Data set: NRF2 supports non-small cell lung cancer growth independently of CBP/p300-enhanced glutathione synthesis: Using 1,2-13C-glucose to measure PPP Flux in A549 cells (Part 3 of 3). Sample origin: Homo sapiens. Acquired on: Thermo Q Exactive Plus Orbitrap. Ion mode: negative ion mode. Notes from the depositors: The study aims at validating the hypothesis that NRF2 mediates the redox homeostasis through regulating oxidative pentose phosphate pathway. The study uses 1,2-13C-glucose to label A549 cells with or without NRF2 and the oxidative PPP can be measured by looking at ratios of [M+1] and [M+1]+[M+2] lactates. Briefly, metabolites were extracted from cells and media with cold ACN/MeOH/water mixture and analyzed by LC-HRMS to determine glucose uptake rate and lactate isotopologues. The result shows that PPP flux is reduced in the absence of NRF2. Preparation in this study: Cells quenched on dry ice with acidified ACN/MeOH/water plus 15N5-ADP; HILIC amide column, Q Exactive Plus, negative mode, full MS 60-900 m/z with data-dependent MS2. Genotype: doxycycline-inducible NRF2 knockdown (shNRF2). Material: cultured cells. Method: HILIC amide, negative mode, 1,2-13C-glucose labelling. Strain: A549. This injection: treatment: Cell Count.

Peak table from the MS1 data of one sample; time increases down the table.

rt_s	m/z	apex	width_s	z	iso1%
229	61.017	3.1e6	1	-	-
229	157.055	3.3e5	2	-	-
230	144.972	2.4e6	2	-	-
230	338.929	1.4e6	6	1	9
230	336.971	9.0e5	4	1	12
230	240.952	8.1e5	9	-	-
230	322.956	8.0e5	6	1	14
230	450.922	5.6e5	3	1	20
230	420.933	5.2e5	4	-	-
230	436.907	4.9e5	6	-	-
230	156.983	4.4e5	3	-	-
230	434.948	3.7e5	4	-	-
230	352.945	1.6e6	4	1	11
230	254.968	1.2e6	5	1	9
230	238.994	7.9e5	5	-	-
230	156.997	5.5e5	6	-	-
230	156.995	3.7e5	5	-	-
230	132.945	3.3e5	2	-	-
230	267.082	1.0e6	1	-	-
230	116.933	9.4e5	5	-	-
230	265.075	5.0e5	2	-	-
230	269.249	2.9e5	7	-	-
230	229.084	1.9e6	2	-	-
230	312.121	1.1e6	2	-	-
230	227.077	7.2e5	2	-	-
230	165.067	7.1e5	2	-	-
230	243.099	5.2e5	2	-	-
230	291.006	4.3e5	1	-	-
230	310.115	3.5e5	2	-	-
230	198.074	3.5e5	2	-	-
230	184.059	3.2e5	1	-	-
230	113.035	2.9e5	9	-	-
231	300.158	3.7e6	1	-	-
231	146.081	3.1e6	1	-	-
231	168.989	2.9e6	12	-	-
231	332.130	2.8e6	1	-	-
231	273.110	2.2e6	1	-	-
231	275.117	1.3e6	1	-	-
231	298.151	1.3e6	1	-	-
231	191.994	1.0e6	3	-	-
231	330.123	7.3e5	1	-	-
231	271.104	7.3e5	1	-	-
231	330.168	5.1e5	1	-	-
231	203.067	5.0e5	3	-	-
231	205.074	4.1e5	1	-	-
231	179.038	3.5e5	5	-	-
231	132.029	3.6e5	1	-	-
231	206.010	2.3e6	4	-	-
231	219.055	1.8e6	1	-	-
231	221.052	6.7e5	1	-	-
231	217.048	5.0e5	2	-	-
231	197.040	4.7e5	3	-	-
231	198.043	4.4e5	3	-	-
232	306.087	4.9e6	2	1	10
232	195.033	3.2e6	3	-	-
232	499.052	2.4e6	1	-	-
232	196.036	1.4e6	3	-	-
232	576.961	7.4e5	1	-	-
232	433.975	6.4e5	2	-	-
232	501.048	6.2e5	1	-	-
232	273.000	5.7e5	2	-	-
232	129.055	4.9e5	15	-	-
232	61.987	4.1e5	2	-	-
232	250.020	3.5e5	1	-	-
232	125.003	4.0e6	2	-	-
232	537.008	3.0e6	2	-	-
232	574.964	2.0e6	2	-	-
232	81.952	1.2e6	2	-	-
232	612.920	8.7e5	2	-	-
232	411.993	5.1e5	1	-	-
232	80.964	3.4e5	2	-	-
232	449.949	3.4e6	2	-	-
232	304.071	7.5e5	1	-	-
232	539.005	6.3e5	1	-	-
232	614.917	5.7e5	2	-	-
232	226.083	4.8e5	2	-	-
232	288.056	4.6e5	2	-	-
232	209.966	4.2e5	4	-	-
232	125.956	4.1e5	2	-	-
232	94.980	4.0e5	3	-	-
232	290.972	3.4e5	3	-	-
232	566.893	3.0e5	3	-	-
232	303.988	3.0e5	4	-	-
232	239.077	3.0e5	2	-	-
232	219.036	2.9e5	2	-	-
232	558.990	2.9e5	1	-	-
232	106.980	1.1e6	3	-	-
232	451.946	8.4e5	2	-	-
232	547.926	7.0e5	2	-	-
232	370.940	4.9e5	2	-	-
232	297.280	4.0e5	6	-	-
233	311.115	3.8e6	1	-	-
233	343.038	2.3e6	1	-	-
233	148.043	1.5e6	2	-	-
233	367.174	1.5e6	1	-	-
233	364.153	1.4e6	1	-	-
233	212.979	1.4e6	12	-	-
233	330.114	1.1e6	1	-	-
233	271.095	1.0e6	1	-	-
233	384.955	9.9e5	3	-	-
233	217.039	9.1e5	2	-	-
233	197.939	6.0e5	3	-	-
233	227.201	4.1e5	3	-	-
233	533.911	3.4e5	3	-	-
233	325.312	3.2e5	3	-	-
233	249.970	3.0e5	1	-	-
233	279.042	3.6e6	1	-	-
233	300.158	3.5e6	1	-	-
233	119.034	3.1e6	3	-	-
233	117.074	3.0e6	4	-	-
233	227.068	1.8e6	2	-	-
233	117.048	1.7e6	1	-	-
233	103.030	1.6e6	6	-	-
233	232.105	1.1e6	2	-	-
233	121.041	1.1e6	2	-	-
233	482.932	1.0e6	2	-	-
233	296.135	9.6e5	1	-	-
233	133.041	9.2e5	2	-	-
233	241.084	8.3e5	3	-	-
233	302.173	7.4e5	1	-	-
233	468.917	5.9e5	2	-	-
233	95.980	5.3e5	3	-	-
233	87.008	4.9e5	4	-	-
233	273.102	4.8e5	1	-	-
233	102.027	3.7e5	1	-	-
233	368.981	3.6e5	3	-	-
233	251.995	3.5e5	1	-	-
233	182.997	3.3e5	1	-	-
233	163.051	3.3e6	2	-	-
233	144.972	2.4e6	1	-	-
233	73.019	2.2e6	2	-	-
233	145.041	2.2e6	2	-	-
233	71.013	2.2e6	2	-	-
233	101.023	1.8e6	3	-	-
233	179.055	1.4e6	2	-	-
233	185.093	1.3e6	2	-	-
233	182.074	1.3e6	2	-	-
233	92.042	1.1e6	3	-	-
233	167.082	8.6e5	3	-	-
233	73.025	8.4e5	2	-	-
233	319.962	8.3e5	3	-	-
233	60.019	6.9e5	2	-	-
233	97.019	5.8e5	2	-	-
233	113.023	5.4e5	2	-	-
233	265.066	4.9e5	1	-	-
233	105.048	4.8e5	2	-	-
233	74.031	4.7e5	2	-	-
233	86.032	4.7e5	2	-	-
233	87.035	3.9e5	4	-	-
233	147.059	2.9e5	1	-	-
234	200.033	2.0e6	3	-	-
234	417.939	1.7e6	2	-	-
234	264.028	1.4e6	4	-	-
234	198.074	1.3e6	2	-	-
234	61.025	1.2e6	2	-	-
234	93.048	1.2e6	2	-	-
234	403.923	1.1e6	2	-	-
234	158.994	9.6e5	1	-	-
234	72.019	6.5e5	2	-	-
234	168.089	5.9e5	1	-	-
234	501.901	5.6e5	1	-	-
234	184.058	4.3e5	2	-	-
234	166.076	3.8e5	3	-	-
234	72.016	3.5e5	2	-	-
234	123.059	3.3e5	2	-	-
234	98.032	3.0e5	1	-	-
234	515.916	6.9e5	2	-	-
234	246.121	6.8e5	2	-	-
234	419.937	4.9e5	1	-	-
234	161.045	4.4e5	4	-	-
234	246.021	3.6e5	3	-	-
234	278.044	3.1e6	4	1	11
234	218.022	1.2e6	3	-	-
234	73.028	3.4e5	11	-	-
234	116.061	3.2e5	1	-	-
235	148.043	7.9e5	2	-	-
235	216.047	5.0e5	4	-	-
235	410.003	4.7e5	3	-	-
235	376.021	5.4e5	3	-	-
235	312.026	3.0e5	3	-	-
235	157.055	1.4e6	1	-	-
235	156.928	1.2e6	2	-	-
235	142.921	4.6e5	2	-	-
235	142.968	4.2e5	4	-	-
236	196.059	6.9e5	3	-	-
236	310.898	5.7e5	6	-	-
236	187.001	4.3e5	9	-	-
236	296.126	3.0e5	3	-	-
236	198.017	3.4e6	3	1	9
236	407.987	2.3e6	3	-	-
236	393.972	1.0e6	3	-	-
236	409.985	4.5e5	3	-	-
236	413.977	3.5e5	4	-	-
236	687.904	3.3e5	2	-	-
236	228.064	3.1e5	8	-	-
236	379.956	2.9e5	2	-	-
236	324.914	3.6e6	8	-	-
236	505.964	1.7e6	3	1	12
236	310.010	9.5e5	3	-	-
236	491.949	8.1e5	3	-	-
236	589.926	4.3e5	3	-	-
236	118.930	3.8e5	6	-	-
236	295.995	3.1e5	3	-	-
236	60.989	2.9e5	5	-	-
236	422.891	3.1e6	7	-	-
236	130.957	9.8e5	9	-	-
236	633.864	4.0e5	6	-	-
236	506.852	3.6e5	7	-	-
237	156.983	2.3e6	3	-	-
237	226.936	1.1e6	8	-	-
237	603.942	6.6e5	3	1	26
237	620.843	4.8e5	6	-	-
237	157.003	3.8e5	6	-	-
237	649.878	3.7e5	6	-	-
237	408.991	3.5e5	3	-	-
237	156.925	2.0e6	3	-	-
237	522.866	5.8e5	7	-	-
237	408.875	5.6e5	6	-	-
237	156.978	4.2e5	5	-	-
237	438.905	3.5e6	7	1	12
237	520.868	1.7e6	7	-	-
237	437.910	1.3e6	7	-	-
237	437.038	4.8e5	2	-	-
237	325.917	3.3e5	5	-	-
238	340.927	3.7e6	8	1	9
238	156.983	2.5e6	4	-	-
238	156.999	1.1e6	8	-	-
238	139.975	1.0e6	8	-	-
238	339.061	6.2e5	5	-	-
238	134.943	3.8e5	9	-	-
238	129.962	3.2e5	8	-	-
238	157.053	2.1e6	3	-	-
238	156.981	9.1e5	6	-	-
238	326.912	8.9e5	8	-	-
238	650.874	4.2e5	5	-	-
238	352.968	3.1e5	4	-	-
238	744.854	1.0e6	6	1	21
238	424.889	9.7e5	7	-	-
238	241.955	4.2e5	7	-	-
238	344.099	4.1e5	4	-	-
238	105.048	3.5e5	3	-	-
238	454.918	7.9e5	7	-	-
238	93.048	5.5e5	3	-	-
238	95.980	3.5e5	3	-	-
238	716.823	3.2e5	6	-	-
239	646.877	4.0e6	6	1	16
239	255.971	1.2e6	7	1	17
239	132.945	1.2e6	10	-	-
239	142.920	5.6e5	4	-	-
239	142.982	3.2e5	6	-	-
239	451.926	2.7e6	7	-	-
239	536.882	1.9e6	7	1	17
239	453.924	9.4e5	7	-	-
239	356.941	6.8e5	6	-	-
239	552.896	5.8e5	6	-	-
239	60.990	5.2e5	5	-	-
239	423.895	3.3e5	7	-	-
239	189.008	3.2e5	9	-	-
239	632.861	2.6e6	7	-	-
239	256.966	2.6e6	8	1	11
239	618.845	8.2e5	7	-	-
240	634.859	1.3e6	6	-	-
240	242.950	1.0e6	8	-	-
240	730.839	8.4e5	6	1	21
240	746.853	6.2e5	6	-	-
240	143.030	6.0e5	2	-	-
240	440.903	4.8e5	7	-	-
240	159.992	1.1e6	9	-	-
241	435.952	3.9e5	7	-	-
241	130.086	3.6e6	3	-	-
241	336.971	3.5e6	8	-	-
241	434.948	2.8e6	9	-	-
241	630.903	6.9e5	6	-	-
241	422.931	3.1e5	6	-	-
242	518.910	7.2e5	7	-	-
242	143.030	4.4e5	2	-	-
242	632.901	3.4e5	4	-	-
242	534.924	3.9e5	7	-	-
242	616.887	3.7e5	9	1	26
242	420.933	1.3e6	10	1	15
242	532.925	1.2e6	7	-	-
242	308.940	3.3e5	6	-	-
242	157.054	1.4e6	3	-	-
242	436.946	5.8e5	8	-	-
243	338.969	4.7e5	7	-	-
243	91.030	2.4e6	3	-	-
243	157.051	4.4e5	1	-	-
243	406.917	3.4e5	7	-	-
243	238.994	2.0e6	9	-	-
243	135.029	1.8e6	1	-	-
243	156.985	1.1e6	2	-	-
244	322.956	1.5e6	8	1	10
244	224.978	8.2e5	6	-	-
244	337.975	3.7e5	6	-	-
244	311.296	3.1e5	10	-	-
244	418.975	5.2e5	3	-	-
244	141.070	3.6e5	3	-	-
244	141.010	3.3e5	3	-	-
244	61.017	4.5e6	3	-	-
244	114.935	1.4e6	3	-	-
244	119.016	8.9e5	3	-	-
244	180.033	7.7e5	3	-	-
245	130.086	4.0e6	5	-	-
245	181.028	1.0e6	3	-	-
245	196.059	3.6e5	3	-	-
245	157.052	3.5e5	2	-	-
245	114.935	1.7e6	2	-	-
245	221.030	6.6e5	5	-	-
245	179.038	4.7e5	6	-	-
245	263.097	4.0e5	3	-	-
245	140.962	3.6e5	4	-	-
245	171.027	3.0e5	6	-	-
246	181.071	1.3e6	4	1	7
246	125.017	6.0e5	2	-	-
246	91.030	3.2e6	3	-	-
246	183.078	3.2e6	4	1	5
246	112.985	2.5e6	2	1	2
246	119.016	1.4e6	4	1	6
246	195.033	1.2e6	4	-	-
246	218.991	4.2e5	4	-	-
246	102.055	3.1e6	1	1	6
246	209.004	3.9e5	5	-	-
247	105.018	7.1e5	4	-	-
247	170.043	5.1e5	3	-	-
247	112.985	2.0e6	3	-	-
247	184.058	5.6e5	4	-	-
247	152.055	4.2e5	3	-	-
247	125.899	3.2e5	1	-	-
247	117.018	3.1e5	2	-	-
247	87.008	2.9e5	5	-	-
247	102.055	4.3e6	1	1	4
247	155.001	1.4e6	11	-	-
247	255.233	1.1e6	30	-	-
247	123.901	8.9e5	2	-	-
247	83.024	3.6e5	4	-	-
247	260.075	3.1e5	2	-	-
247	128.034	3.0e5	6	-	-
247	196.994	2.9e5	3	-	-
247	136.032	4.6e6	3	1	13
247	168.989	3.8e6	5	-	-
247	130.086	3.7e6	2	-	-
247	91.030	3.3e6	2	-	-
247	203.017	2.1e6	3	1	8
247	212.979	1.3e6	5	1	5
247	223.020	1.1e6	6	1	9
247	293.049	8.7e5	2	1	14
247	75.008	8.6e5	4	1	8
247	283.264	7.3e5	15	1	26
247	172.957	6.0e5	4	-	-
247	220.007	5.9e5	2	-	-
247	196.036	5.3e5	5	-	-
247	151.051	4.8e5	2	-	-
247	235.981	3.4e5	3	-	-
247	94.979	3.2e5	7	-	-
248	114.935	2.0e6	2	1	2
248	217.033	1.9e6	4	1	18
248	150.048	1.4e6	4	-	-
248	61.987	8.3e5	3	-	-
248	141.071	3.9e5	6	-	-
248	117.018	3.4e5	1	-	-
248	141.021	3.3e5	10	-	-
248	149.045	2.6e6	3	-	-
248	309.023	6.2e5	3	1	11
248	152.055	6.0e5	2	-	-
248	73.028	4.6e5	10	-	-
248	305.023	3.1e5	4	-	-
248	157.086	3.0e5	14	-	-
248	148.043	2.9e5	4	-	-
248	217.003	3.5e5	10	-	-
249	130.086	3.6e6	1	-	-
249	120.011	5.3e5	3	-	-
249	141.010	4.4e5	7	-	-
249	269.249	3.0e5	14	-	-
249	233.007	7.8e5	4	1	16
249	306.982	5.4e5	3	-	-
249	167.020	4.8e5	2	-	-
249	267.091	3.1e5	11	-	-
249	132.066	3.0e5	2	-	-
249	404.959	4.9e5	2	-	-
249	200.033	4.4e5	3	-	-
249	91.030	2.4e6	2	-	-
250	224.978	8.6e5	5	-	-
250	420.933	1.4e6	4	-	-
250	630.903	5.6e5	3	-	-
250	226.936	3.0e5	3	-	-
250	618.845	3.3e5	2	-	-
251	336.971	4.5e6	4	1	10
251	128.959	4.4e6	3	1	2
251	91.030	2.2e6	2	-	-
251	322.956	1.9e6	4	1	11
251	534.884	1.6e6	2	1	13
251	324.914	1.0e6	3	1	7
251	247.050	9.1e5	2	1	11
251	520.868	4.3e5	2	-	-
251	422.931	3.7e5	3	-	-
251	406.917	3.7e5	4	-	-
251	616.887	3.2e5	3	-	-
251	436.907	4.2e6	3	1	11
251	114.055	4.0e6	4	-	-
251	434.948	3.6e6	3	1	12
